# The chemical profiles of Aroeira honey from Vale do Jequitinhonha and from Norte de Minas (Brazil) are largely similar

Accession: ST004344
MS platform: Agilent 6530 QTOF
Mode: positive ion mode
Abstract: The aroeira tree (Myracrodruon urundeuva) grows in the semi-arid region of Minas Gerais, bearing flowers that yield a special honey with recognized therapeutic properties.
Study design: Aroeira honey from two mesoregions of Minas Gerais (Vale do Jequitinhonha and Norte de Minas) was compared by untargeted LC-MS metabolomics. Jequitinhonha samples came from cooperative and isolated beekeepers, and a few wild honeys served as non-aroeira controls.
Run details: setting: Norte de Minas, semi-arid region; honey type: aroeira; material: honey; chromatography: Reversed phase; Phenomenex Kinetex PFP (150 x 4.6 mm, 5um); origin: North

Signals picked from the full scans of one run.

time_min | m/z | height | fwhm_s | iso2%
1.18 | 121.051 | 6.1e4 | 4 | -
1.23 | 391.285 | 5.0e3 | 34 | -
1.48 | 106.066 | 7.4e3 | 3 | -
1.48 | 149.023 | 8.0e4 | 6 | 1
1.48 | 922.010 | 2.8e4 | 33 | 4
1.69 | 381.145 | 7.2e3 | 55 | -
1.74 | 106.065 | 8.5e3 | 3 | -
2.08 | 102.943 | 9.2e3 | 7 | -
2.08 | 112.972 | 5.6e3 | 4 | -
2.09 | 110.009 | 4.8e4 | 5 | -
2.09 | 172.934 | 1.1e4 | 4 | -
2.09 | 111.010 | 9.0e3 | 4 | -
2.09 | 112.007 | 8.3e3 | 5 | -
2.09 | 101.978 | 4.8e3 | 6 | -
2.10 | 182.963 | 9.3e4 | 3 | -
2.10 | 198.940 | 5.7e4 | 3 | 14
2.10 | 214.918 | 3.2e4 | 3 | -
2.10 | 184.961 | 2.9e4 | 3 | -
2.10 | 183.964 | 2.5e4 | 3 | -
2.10 | 108.962 | 1.1e4 | 3 | -
2.10 | 138.972 | 9.8e3 | 3 | -
2.10 | 188.913 | 8.5e3 | 4 | -
2.10 | 174.931 | 6.3e3 | 4 | 27
2.10 | 140.917 | 6.2e3 | 3 | -
2.10 | 127.024 | 5.7e3 | 5 | -
2.11 | 301.141 | 2.3e4 | 10 | 4
2.11 | 413.266 | 9.0e3 | 6 | 7
2.11 | 204.893 | 5.1e3 | 5 | -
2.11 | 242.944 | 4.9e3 | 64 | -
2.12 | 169.894 | 6.5e3 | 3 | -
2.14 | 136.931 | 1.9e4 | 9 | -
2.14 | 118.921 | 1.3e4 | 13 | -
2.14 | 120.954 | 1.1e4 | 7 | -
2.17 | 381.145 | 4.8e3 | 5 | -
2.20 | 251.160 | 8.7e3 | 3 | -
2.21 | 959.966 | 1.2e4 | 4 | -
2.21 | 317.117 | 6.1e3 | 3 | 19
2.24 | 258.900 | 9.8e3 | 3 | -
2.24 | 264.845 | 7.5e3 | 4 | -
2.24 | 274.874 | 4.1e4 | 3 | 25
2.24 | 112.896 | 1.9e4 | 5 | -
2.24 | 190.912 | 1.1e4 | 3 | -
2.24 | 510.783 | 7.2e3 | 3 | -
2.24 | 426.822 | 6.9e3 | 3 | -
2.24 | 358.835 | 6.9e3 | 3 | -
2.25 | 122.925 | 7.9e4 | 3 | 17
2.25 | 290.848 | 5.2e4 | 3 | 29
2.25 | 206.886 | 3.4e4 | 3 | -
2.25 | 442.797 | 8.9e3 | 3 | -
2.25 | 526.758 | 7.9e3 | 3 | -
2.25 | 208.885 | 6.8e3 | 3 | -
2.25 | 458.770 | 6.3e3 | 3 | -
2.25 | 542.733 | 5.2e3 | 3 | -
2.26 | 114.893 | 8.3e3 | 5 | -
2.26 | 280.819 | 6.4e3 | 3 | -
2.26 | 336.844 | 5.7e3 | 4 | -
2.27 | 212.852 | 5.5e3 | 5 | -
2.29 | 317.115 | 5.2e3 | 9 | -
2.29 | 429.241 | 1.1e4 | 9 | -
2.30 | 380.096 | 4.8e4 | 4 | -
2.30 | 342.140 | 3.7e4 | 7 | 5
2.30 | 324.129 | 1.7e4 | 6 | -
2.30 | 306.119 | 9.1e3 | 7 | -
2.31 | 356.086 | 8.1e3 | 6 | 11
2.32 | 364.121 | 1.3e4 | 4 | -
2.32 | 504.192 | 9.8e3 | 6 | -
2.32 | 301.137 | 7.6e3 | 3 | -
2.32 | 246.096 | 4.9e3 | 3 | -
2.33 | 175.119 | 7.8e3 | 6 | -
2.33 | 340.112 | 4.9e3 | 7 | -
2.34 | 206.103 | 1.5e4 | 4 | -
2.35 | 265.024 | 1.3e4 | 3 | -
2.35 | 280.140 | 1.6e4 | 4 | -
2.35 | 445.086 | 1.2e4 | 3 | -
2.35 | 326.144 | 5.3e3 | 5 | -
2.35 | 249.046 | 4.9e3 | 3 | -
2.36 | 238.120 | 3.6e4 | 6 | -
2.36 | 385.093 | 3.4e4 | 3 | -
2.36 | 337.173 | 3.4e4 | 4 | 4
2.36 | 110.072 | 2.9e4 | 8 | -
2.36 | 220.117 | 1.5e4 | 4 | -
2.36 | 156.077 | 1.4e4 | 6 | -
2.36 | 256.130 | 1.2e4 | 5 | -
2.36 | 405.099 | 9.0e3 | 3 | -
2.36 | 296.134 | 8.6e3 | 3 | -
2.36 | 435.058 | 7.2e3 | 3 | -
2.36 | 124.087 | 6.8e3 | 3 | -
2.36 | 405.051 | 6.1e3 | 4 | -
2.36 | 270.968 | 5.0e3 | 5 | -
2.36 | 280.996 | 4.8e3 | 4 | -
2.36 | 231.098 | 4.8e3 | 2 | -
2.37 | 266.161 | 2.0e5 | 3 | 2
2.37 | 318.130 | 1.2e5 | 5 | 3
2.37 | 200.045 | 6.1e4 | 4 | -
2.37 | 300.120 | 5.0e4 | 6 | -
2.37 | 290.077 | 4.7e4 | 3 | -
2.37 | 282.109 | 2.7e4 | 5 | -
2.37 | 332.146 | 2.6e4 | 3 | -
2.37 | 415.054 | 1.8e4 | 3 | 12
2.37 | 480.183 | 1.4e4 | 7 | 8
2.37 | 361.136 | 1.0e4 | 2 | -
2.37 | 192.055 | 8.9e3 | 3 | -
2.37 | 181.071 | 6.5e3 | 3 | -
2.37 | 274.090 | 6.4e3 | 4 | -
2.37 | 922.010 | 5.7e3 | 6 | -
2.37 | 314.136 | 5.4e3 | 3 | -
2.38 | 234.098 | 1.3e5 | 3 | 3
2.38 | 252.109 | 1.6e4 | 4 | -
2.38 | 219.018 | 1.5e4 | 4 | -
2.38 | 190.104 | 1.3e4 | 3 | -
2.38 | 149.024 | 1.2e4 | 7 | -
2.38 | 216.087 | 1.1e4 | 4 | -
2.38 | 154.134 | 9.3e3 | 3 | -
2.38 | 308.134 | 8.8e3 | 4 | -
2.38 | 174.077 | 6.3e3 | 4 | -
2.38 | 262.129 | 6.1e3 | 3 | -
2.38 | 265.050 | 6.0e3 | 3 | -
2.38 | 279.040 | 5.5e3 | 3 | -
2.38 | 428.177 | 5.2e3 | 3 | -
2.38 | 198.122 | 5.1e3 | 3 | -
2.39 | 281.071 | 4.3e4 | 4 | -
2.39 | 494.199 | 1.3e4 | 3 | 7
2.39 | 295.012 | 1.2e4 | 3 | -
2.39 | 114.092 | 7.5e3 | 4 | -
2.39 | 414.161 | 6.9e3 | 5 | -
2.39 | 309.165 | 5.6e3 | 5 | -
2.39 | 263.062 | 5.0e3 | 2 | -
2.40 | 130.050 | 8.5e4 | 3 | -
2.40 | 174.969 | 1.0e4 | 4 | -
2.40 | 143.019 | 8.5e3 | 4 | -
2.40 | 232.082 | 7.0e3 | 4 | -
2.40 | 707.222 | 7.0e3 | 4 | -
2.40 | 293.085 | 5.1e3 | 3 | -
2.40 | 102.055 | 4.8e3 | 4 | -
2.40 | 362.098 | 8.8e4 | 3 | -
2.40 | 533.156 | 2.7e4 | 2 | -
2.40 | 250.093 | 2.3e4 | 3 | -
2.40 | 354.109 | 1.2e4 | 2 | -
2.40 | 397.073 | 8.6e3 | 3 | -
2.40 | 541.148 | 8.5e3 | 2 | -
2.40 | 614.181 | 7.3e3 | 2 | -
2.40 | 709.202 | 6.0e3 | 3 | -
2.40 | 424.605 | 5.4e3 | 2 | -
2.40 | 704.212 | 5.0e3 | 2 | -
2.41 | 203.053 | 1.7e5 | 5 | 2
2.41 | 443.124 | 2.1e4 | 2 | -
2.41 | 370.092 | 1.8e4 | 3 | -
2.41 | 204.056 | 1.1e4 | 4 | -
2.41 | 371.099 | 1.0e4 | 2 | -
2.41 | 524.151 | 8.2e3 | 2 | -
2.41 | 451.114 | 7.0e3 | 2 | -
2.41 | 277.103 | 6.3e3 | 3 | -
2.42 | 158.997 | 1.3e4 | 5 | -
2.42 | 259.093 | 1.1e4 | 3 | -
2.42 | 270.066 | 5.1e3 | 4 | -
2.42 | 170.033 | 5.0e3 | 5 | -
2.44 | 191.039 | 1.9e4 | 8 | -
2.45 | 182.034 | 6.1e3 | 4 | -
2.45 | 272.067 | 1.6e4 | 2 | -
2.45 | 329.086 | 5.3e3 | 7 | -
2.46 | 104.108 | 2.3e5 | 3 | 1
2.46 | 347.096 | 1.5e5 | 9 | 4
2.46 | 363.070 | 4.1e4 | 5 | -
2.46 | 525.124 | 2.1e4 | 9 | -
2.46 | 176.092 | 1.8e4 | 4 | -
2.46 | 248.113 | 1.1e4 | 10 | -
2.46 | 130.086 | 1.1e4 | 4 | -
2.46 | 112.076 | 6.2e3 | 4 | -
2.46 | 266.124 | 5.4e3 | 9 | -
2.47 | 309.130 | 2.8e4 | 6 | 5
2.47 | 291.120 | 2.6e4 | 7 | -
2.47 | 273.109 | 2.0e4 | 7 | -
2.47 | 473.127 | 1.7e4 | 6 | 7
2.47 | 342.140 | 1.5e4 | 10 | -
2.47 | 353.093 | 8.1e3 | 5 | -
2.47 | 489.100 | 6.0e3 | 5 | -
2.48 | 111.045 | 9.9e3 | 8 | -
2.48 | 165.055 | 7.2e3 | 7 | -
2.49 | 223.061 | 1.1e4 | 7 | -
2.49 | 181.050 | 1.0e4 | 7 | -
2.49 | 193.050 | 8.9e3 | 6 | -
2.49 | 211.061 | 7.5e3 | 7 | -
2.49 | 225.080 | 6.8e3 | 7 | -
2.50 | 145.050 | 4.0e4 | 10 | 12
2.50 | 271.082 | 3.6e4 | 6 | -
2.50 | 289.092 | 2.7e4 | 6 | -
2.50 | 241.071 | 1.7e4 | 8 | -
2.50 | 264.109 | 1.5e4 | 5 | -
2.50 | 235.060 | 1.0e4 | 5 | -
2.50 | 151.039 | 9.9e3 | 6 | -
2.50 | 397.113 | 9.7e3 | 5 | -
2.50 | 567.192 | 7.6e3 | 4 | -
2.50 | 207.066 | 7.6e3 | 6 | -
2.50 | 757.239 | 7.0e3 | 5 | 15
2.50 | 139.039 | 6.6e3 | 7 | -
2.50 | 135.044 | 6.6e3 | 6 | -
2.50 | 379.103 | 6.0e3 | 4 | -
2.50 | 403.125 | 5.7e3 | 6 | -
2.50 | 307.102 | 5.7e3 | 9 | -
2.50 | 163.040 | 5.2e3 | 7 | -
2.51 | 127.039 | 1.1e5 | 9 | -
2.51 | 433.135 | 9.7e4 | 4 | 6
2.51 | 109.029 | 5.8e4 | 8 | -
2.51 | 415.124 | 3.7e4 | 5 | 6
2.51 | 253.071 | 3.6e4 | 6 | -
2.51 | 451.146 | 2.1e4 | 5 | -
2.51 | 595.188 | 1.9e4 | 5 | -
2.51 | 123.045 | 1.0e4 | 6 | -
2.51 | 199.061 | 8.4e3 | 8 | -
2.51 | 229.071 | 7.3e3 | 8 | -
2.51 | 169.050 | 6.2e3 | 7 | -
2.51 | 177.055 | 6.0e3 | 6 | -
2.51 | 729.246 | 5.4e3 | 4 | -
2.51 | 189.055 | 4.9e3 | 5 | -
2.51 | 577.178 | 2.9e4 | 5 | 9
2.51 | 360.151 | 1.3e4 | 11 | -
2.51 | 739.230 | 1.1e4 | 5 | 12
2.51 | 149.060 | 5.7e3 | 6 | -
2.51 | 559.167 | 4.9e3 | 4 | -
2.52 | 204.087 | 5.3e3 | 8 | -
2.53 | 504.193 | 1.1e4 | 9 | -
2.53 | 471.183 | 9.6e3 | 5 | -
2.53 | 248.114 | 9.3e3 | 8 | -
2.53 | 707.222 | 7.6e3 | 4 | -
2.54 | 146.082 | 2.4e5 | 4 | -
2.54 | 128.071 | 2.6e4 | 4 | -
2.54 | 687.177 | 6.9e3 | 6 | -
2.54 | 995.307 | 5.5e3 | 7 | -
2.54 | 144.066 | 4.9e3 | 9 | -
2.55 | 162.113 | 1.4e4 | 3 | -
2.55 | 101.080 | 6.8e3 | 4 | -
2.56 | 509.149 | 8.2e4 | 10 | 6
2.56 | 671.201 | 3.8e4 | 7 | 9
2.56 | 833.254 | 1.2e4 | 6 | 14
2.56 | 163.061 | 6.1e3 | 12 | -
2.56 | 234.135 | 5.2e3 | 3 | -
2.56 | 115.040 | 1.2e4 | 10 | -
2.56 | 325.114 | 9.6e3 | 11 | -
2.56 | 216.124 | 6.9e3 | 3 | -
2.57 | 365.108 | 1.1e6 | 7 | 4
2.57 | 381.081 | 1.9e5 | 14 | 9
2.57 | 328.107 | 2.9e4 | 4 | -
2.57 | 244.065 | 2.1e4 | 4 | 6
2.57 | 310.099 | 1.7e4 | 4 | -
2.57 | 479.138 | 5.9e3 | 4 | -
2.57 | 351.069 | 5.5e3 | 4 | -
2.57 | 210.077 | 5.5e3 | 4 | -
2.57 | 166.056 | 4.9e3 | 3 | -
2.58 | 335.095 | 3.8e4 | 4 | 3
2.58 | 420.164 | 1.3e4 | 4 | -
2.58 | 149.024 | 1.1e4 | 6 | -
2.58 | 497.149 | 6.6e3 | 4 | -
2.59 | 258.111 | 1.1e5 | 8 | -
2.59 | 160.097 | 1.8e4 | 3 | -
2.59 | 277.090 | 8.0e3 | 3 | -
2.59 | 695.206 | 7.0e3 | 10 | -
2.59 | 416.167 | 5.3e3 | 4 | -
2.59 | 114.092 | 5.2e3 | 3 | -
2.60 | 148.097 | 2.2e4 | 3 | -
2.60 | 184.073 | 7.8e3 | 8 | -
2.62 | 118.087 | 1.9e5 | 4 | 1
2.62 | 245.162 | 5.6e3 | 4 | -
2.62 | 458.187 | 1.9e4 | 4 | 6
2.62 | 602.230 | 4.9e3 | 3 | -
2.63 | 620.241 | 4.4e5 | 3 | 6
2.63 | 116.071 | 3.3e5 | 4 | -
2.63 | 782.294 | 5.0e4 | 3 | 10
2.63 | 1028.318 | 9.4e3 | 4 | -
2.64 | 776.234 | 1.8e4 | 5 | -
2.64 | 784.223 | 6.8e3 | 6 | -
2.64 | 1031.326 | 5.1e3 | 4 | 37
2.65 | 543.133 | 3.8e4 | 11 | 13
2.65 | 296.126 | 1.1e4 | 5 | -
2.65 | 1109.344 | 6.7e3 | 5 | -
2.66 | 857.261 | 1.1e4 | 8 | -
2.66 | 705.187 | 7.4e3 | 10 | -
2.66 | 1190.369 | 5.2e3 | 7 | -
2.67 | 689.212 | 6.5e4 | 9 | 8
2.67 | 248.113 | 7.0e3 | 4 | -
2.67 | 110.070 | 5.7e3 | 14 | -
2.67 | 851.264 | 2.4e4 | 4 | 16
2.67 | 605.176 | 1.3e4 | 5 | -
2.67 | 353.093 | 9.1e3 | 13 | -
2.67 | 1019.313 | 6.1e3 | 5 | -
2.67 | 439.142 | 5.1e3 | 3 | -
2.68 | 174.113 | 2.3e4 | 3 | -
2.68 | 409.132 | 1.0e4 | 2 | -
2.68 | 938.286 | 9.0e3 | 4 | -
2.68 | 686.202 | 8.9e3 | 4 | -
2.68 | 434.119 | 6.9e3 | 3 | -
2.68 | 378.176 | 5.7e3 | 10 | -
2.69 | 168.066 | 1.3e4 | 2 | -
2.69 | 1013.316 | 7.8e3 | 4 | -
2.69 | 114.092 | 6.1e3 | 3 | -
2.70 | 138.055 | 5.5e5 | 3 | 1
2.70 | 527.160 | 4.9e5 | 8 | 5
2.70 | 524.150 | 2.8e4 | 9 | -
2.70 | 497.148 | 2.7e4 | 5 | -
2.70 | 274.129 | 2.7e4 | 3 | -
2.70 | 321.116 | 1.3e4 | 8 | -
2.70 | 559.096 | 9.1e3 | 4 | -
2.71 | 260.114 | 7.6e5 | 5 | 2
2.71 | 278.124 | 2.3e5 | 4 | 3
2.71 | 232.119 | 3.3e4 | 4 | -
2.71 | 128.071 | 3.1e4 | 6 | -
2.71 | 272.066 | 3.1e4 | 11 | -
2.71 | 214.108 | 2.1e4 | 5 | -
2.71 | 435.134 | 4.9e3 | 9 | -
2.72 | 162.113 | 1.4e5 | 4 | -
2.72 | 242.103 | 3.4e4 | 5 | -
2.72 | 443.124 | 2.6e4 | 11 | -
2.72 | 277.001 | 6.6e3 | 10 | -
2.72 | 191.039 | 1.7e4 | 23 | -
2.72 | 300.111 | 5.3e3 | 9 | -
2.73 | 281.071 | 1.6e4 | 17 | -
2.73 | 370.090 | 5.3e3 | 13 | -
2.73 | 739.175 | 5.3e3 | 10 | -
2.73 | 349.072 | 4.8e3 | 27 | -
2.74 | 365.107 | 6.8e5 | 24 | 3
2.74 | 362.097 | 4.3e4 | 9 | -
2.74 | 182.034 | 7.0e3 | 22 | -
2.74 | 216.980 | 4.9e3 | 27 | -
2.74 | 547.144 | 4.8e3 | 13 | -
2.75 | 354.107 | 5.7e3 | 9 | -
2.75 | 272.568 | 5.6e3 | 16 | -
2.78 | 200.045 | 8.8e3 | 24 | -
2.79 | 292.140 | 8.6e3 | 15 | -
2.79 | 151.024 | 6.9e3 | 10 | -
2.80 | 112.051 | 1.2e4 | 6 | -
2.81 | 144.102 | 1.7e5 | 9 | 1
2.81 | 149.027 | 1.6e5 | 9 | -
2.81 | 139.040 | 8.5e3 | 6 | -
2.82 | 208.101 | 2.6e4 | 8 | 6
2.82 | 111.044 | 1.9e4 | 7 | -
2.82 | 131.016 | 1.2e4 | 9 | -
2.82 | 125.022 | 9.0e3 | 12 | -
2.82 | 215.050 | 7.6e3 | 7 | -
2.82 | 206.045 | 6.6e3 | 7 | -
2.82 | 198.113 | 5.2e3 | 6 | -
2.82 | 190.092 | 4.9e3 | 8 | -
2.83 | 296.076 | 1.2e4 | 8 | -
2.83 | 115.039 | 1.0e4 | 18 | -
2.83 | 189.008 | 5.7e3 | 8 | -
2.83 | 577.131 | 5.2e3 | 28 | -
2.83 | 233.064 | 7.5e4 | 8 | -
2.83 | 230.055 | 6.6e3 | 6 | -
2.84 | 150.030 | 9.9e3 | 10 | -
2.86 | 158.997 | 6.4e3 | 35 | -
2.87 | 361.088 | 7.5e3 | 7 | -
2.87 | 157.008 | 7.4e3 | 41 | -
2.87 | 411.091 | 5.7e3 | 7 | -
2.88 | 395.116 | 8.4e4 | 7 | 4
2.88 | 319.064 | 6.6e3 | 11 | -
2.88 | 385.092 | 5.5e3 | 27 | -
2.89 | 440.177 | 2.3e4 | 13 | -
2.89 | 158.081 | 8.1e3 | 8 | -
2.89 | 422.166 | 7.9e3 | 13 | -
2.89 | 112.076 | 5.8e3 | 20 | -
2.89 | 280.064 | 5.3e3 | 6 | -
2.89 | 363.091 | 3.3e4 | 8 | -
2.89 | 541.174 | 2.0e4 | 5 | -
2.89 | 381.144 | 7.0e3 | 230 | -
2.89 | 186.969 | 6.6e3 | 29 | -
2.90 | 114.092 | 1.1e4 | 7 | -
2.90 | 204.056 | 5.5e3 | 25 | -
2.91 | 217.069 | 4.9e3 | 15 | -
2.92 | 236.150 | 3.1e4 | 8 | -
2.92 | 259.040 | 4.8e3 | 29 | -
2.93 | 291.106 | 2.9e4 | 12 | 4
2.93 | 451.142 | 9.1e3 | 23 | -
2.94 | 379.122 | 3.8e4 | 11 | -
2.94 | 170.997 | 7.4e3 | 32 | -
2.95 | 349.110 | 9.6e3 | 18 | -
2.96 | 203.053 | 6.7e4 | 28 | -
2.96 | 200.092 | 1.5e4 | 9 | -
2.96 | 126.092 | 8.2e3 | 12 | -
2.97 | 154.087 | 3.5e4 | 8 | -
2.97 | 110.976 | 1.2e4 | 47 | -
2.97 | 130.050 | 1.0e4 | 8 | -
2.97 | 219.048 | 9.9e3 | 39 | -
2.97 | 224.096 | 9.1e3 | 5 | -
2.98 | 280.093 | 6.1e3 | 31 | -
2.99 | 217.119 | 1.3e4 | 8 | -
2.99 | 289.090 | 4.4e4 | 17 | -
3.00 | 171.113 | 6.3e3 | 8 | -
3.01 | 118.086 | 1.4e4 | 5 | -
3.04 | 305.085 | 8.5e3 | 6 | -
3.06 | 172.097 | 1.4e4 | 6 | -
3.06 | 146.091 | 5.9e3 | 5 | -
3.07 | 218.103 | 7.5e3 | 6 | -
3.08 | 377.106 | 6.4e3 | 5 | -
3.09 | 124.040 | 8.8e3 | 6 | -
3.10 | 130.087 | 2.4e4 | 5 | -
3.11 | 136.062 | 1.2e5 | 5 | -
3.11 | 314.085 | 1.2e4 | 5 | -
3.12 | 119.036 | 1.7e4 | 5 | -
3.12 | 217.129 | 1.6e4 | 6 | -
3.12 | 298.115 | 6.7e3 | 9 | -
3.13 | 216.123 | 2.7e4 | 10 | -
3.13 | 245.064 | 7.8e3 | 5 | -
